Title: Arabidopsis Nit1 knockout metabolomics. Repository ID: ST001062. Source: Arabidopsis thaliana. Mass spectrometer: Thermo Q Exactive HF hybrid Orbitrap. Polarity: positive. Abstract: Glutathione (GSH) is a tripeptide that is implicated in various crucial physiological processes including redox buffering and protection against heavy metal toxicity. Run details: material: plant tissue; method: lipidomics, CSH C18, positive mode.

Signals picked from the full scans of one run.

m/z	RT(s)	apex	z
427.2672	108	9.8e5	1
674.4404	108	7.9e5	1
422.3118	108	7.8e5	1
556.4426	111	6.2e5	1
401.2843	111	6.0e5	1
375.2686	112	5.5e5	1
812.5083	112	1.1e6	1
468.3900	112	8.6e5	1
512.4162	112	6.8e5	1
700.4562	112	5.0e5	1
424.3637	112	8.5e5	1
380.3373	113	7.3e5	1
336.3264	113	5.6e5	1
523.2465	113	2.1e6	1
529.3280	113	1.7e6	-
572.3956	113	1.4e6	1
337.2013	113	1.4e6	1
666.4354	113	7.4e5	1
336.3113	113	6.8e5	1
553.3279	113	6.4e5	1
125.5767	113	5.6e5	-
558.3804	113	5.1e5	1
149.0235	114	4.4e6	-
435.2898	114	6.8e5	1
797.4458	115	5.6e5	1
770.4613	116	9.1e5	1
416.3738	116	6.0e5	1
602.4438	117	1.7e6	1
574.4110	117	1.5e6	1
579.3664	118	1.8e6	1
820.4748	118	5.6e5	1
141.0006	119	3.1e6	-
485.2904	119	1.8e6	-
352.3214	120	7.5e5	1
285.2216	120	7.1e5	1
786.4929	120	9.1e5	1
163.1330	121	1.4e6	-
439.3576	121	7.6e5	1
617.4210	122	1.2e6	-
377.2667	122	9.3e5	1
259.2060	123	3.1e6	1
797.4462	123	6.8e5	1
618.4248	123	5.7e5	1
704.4875	124	4.1e6	1
530.3486	124	1.7e6	1
502.3171	124	7.9e5	1
485.2905	125	8.5e5	1
479.3528	126	7.7e5	1
537.3560	126	7.5e5	1
300.2902	126	6.1e5	1
255.2322	127	9.5e5	1
339.3052	127	6.7e5	1
623.4081	127	3.2e6	1
524.3720	127	1.2e6	1
357.3157	127	6.8e5	1
420.3843	127	5.6e5	1
397.3082	127	5.0e5	1
646.4849	128	5.8e5	1
372.3113	129	3.0e6	1
355.2848	129	1.3e6	1
507.2724	129	1.0e6	-
400.3427	129	5.8e5	1
684.4223	130	1.7e6	1
163.1331	130	1.5e6	-
706.4044	130	8.1e5	1
565.4049	130	3.6e6	1
181.1225	130	1.6e6	1
600.4178	131	5.0e6	-
141.0006	132	3.2e6	1
485.2904	132	8.0e5	1
530.3483	132	5.9e5	1
720.4825	133	9.9e5	1
581.3997	135	6.5e5	1
526.4321	135	5.0e5	1
650.4402	136	1.1e6	1
482.4059	136	6.6e5	1
623.4080	136	3.6e6	1
801.4769	136	1.6e6	1
646.4845	136	7.0e5	1
260.2378	136	5.2e5	-
565.4048	137	5.0e6	1
438.3795	137	8.2e5	1
181.1225	137	2.8e6	1
256.2637	137	2.4e6	1
600.4177	138	3.5e6	-
394.3533	138	9.0e5	1
427.3032	138	6.9e5	1
678.4353	138	1.1e6	1
507.2723	138	8.8e5	1
387.2798	138	8.2e5	1
350.3269	138	6.8e5	1
485.2903	138	5.7e5	1
814.5238	139	1.5e6	1
530.3485	139	7.0e5	1
420.3323	139	9.9e5	1
324.3628	140	9.4e5	1
163.1330	141	1.4e6	-
312.3629	142	2.5e6	1
702.4718	142	6.8e5	-
424.2639	143	1.8e6	1
563.2662	143	7.6e5	1
681.3670	143	5.4e5	1
799.4613	143	5.3e5	1
181.1225	144	3.2e6	1
297.2792	144	2.4e6	1
270.3158	144	1.8e6	1
617.4208	144	1.1e6	1
283.2059	144	8.8e5	2
772.4770	145	2.5e6	1
599.4105	145	1.9e6	-
794.4594	145	7.7e5	1
801.4760	145	3.8e6	1
822.4905	145	1.6e6	1
497.3631	145	9.8e5	1
1064.3464	146	5.8e5	1
415.3002	147	2.7e6	1
163.1331	147	1.4e6	-
433.3108	147	6.6e5	1
301.1414	147	2.4e6	-
1064.0955	147	8.5e5	1
660.4249	147	7.9e5	1
353.2668	147	6.3e5	1
799.4612	149	1.4e6	1
702.4700	149	7.1e5	1
794.5060	149	7.0e5	1
282.2796	149	6.5e5	1
1063.8452	149	5.7e5	1
700.3154	149	5.3e5	-
659.2882	150	4.1e6	1
681.3442	150	6.9e5	-
141.0006	150	3.3e6	-
724.4114	151	3.2e6	1
354.3372	151	2.5e6	1
758.4613	151	1.6e6	1
399.3951	151	1.0e6	1
738.4274	151	8.9e5	1
376.3191	151	8.3e5	1
336.3264	151	5.1e5	-
828.5310	151	1.5e6	1
513.3584	151	1.2e6	1
428.3740	151	5.5e5	1
163.1330	152	1.4e6	-
848.5066	153	7.1e5	1
400.3791	153	8.1e5	1
270.2796	153	5.5e5	1
421.2544	154	6.3e5	1
415.2372	154	5.7e5	1
483.2249	154	5.3e5	1
683.5445	155	2.3e6	1
745.5152	155	1.1e6	1
481.3681	155	9.0e5	1
369.2406	155	5.3e5	1
421.3469	155	5.1e5	1
313.2740	155	3.2e6	1
682.4039	155	1.0e6	1
802.5238	155	8.6e5	1
140.0683	155	8.4e5	-
639.4040	155	7.9e5	1
706.5027	155	6.6e5	1
239.2371	155	5.8e5	-
660.4221	156	3.4e6	1
593.2766	156	2.6e6	1
679.4193	157	3.5e6	1
674.4639	157	2.9e6	1
799.4614	157	1.2e6	1
285.2217	158	9.4e5	1
150.3535	158	5.8e5	-
806.4590	158	1.9e6	1
801.4768	158	1.8e6	1
828.4406	158	7.9e5	1
696.4822	159	9.2e5	1
584.4739	160	5.4e5	1
163.1330	160	1.4e6	-
783.4667	161	1.8e6	-
540.4481	161	5.7e5	1
282.2220	162	7.0e5	1
419.2775	163	5.7e5	1
496.4213	163	5.1e5	1
452.3951	163	7.0e5	1
790.5239	164	1.1e6	1
408.3688	164	5.3e5	1
654.4352	165	2.8e6	1
676.4173	165	1.0e6	1
623.4080	166	2.7e6	1
379.2824	166	1.8e6	1
646.4846	166	1.0e6	1
678.4716	167	8.8e5	1
800.4652	167	5.2e5	-
783.4668	169	1.0e6	1
599.4103	169	2.9e6	-
270.2431	170	5.2e6	1
748.4770	170	3.9e6	1
244.1911	170	1.8e6	1
770.4590	170	1.2e6	1
208.1699	170	1.1e6	1
473.4322	170	1.1e6	1
227.2120	170	9.9e5	1
209.1540	170	9.1e5	1
430.3645	170	8.4e5	1
250.1781	170	6.4e5	-
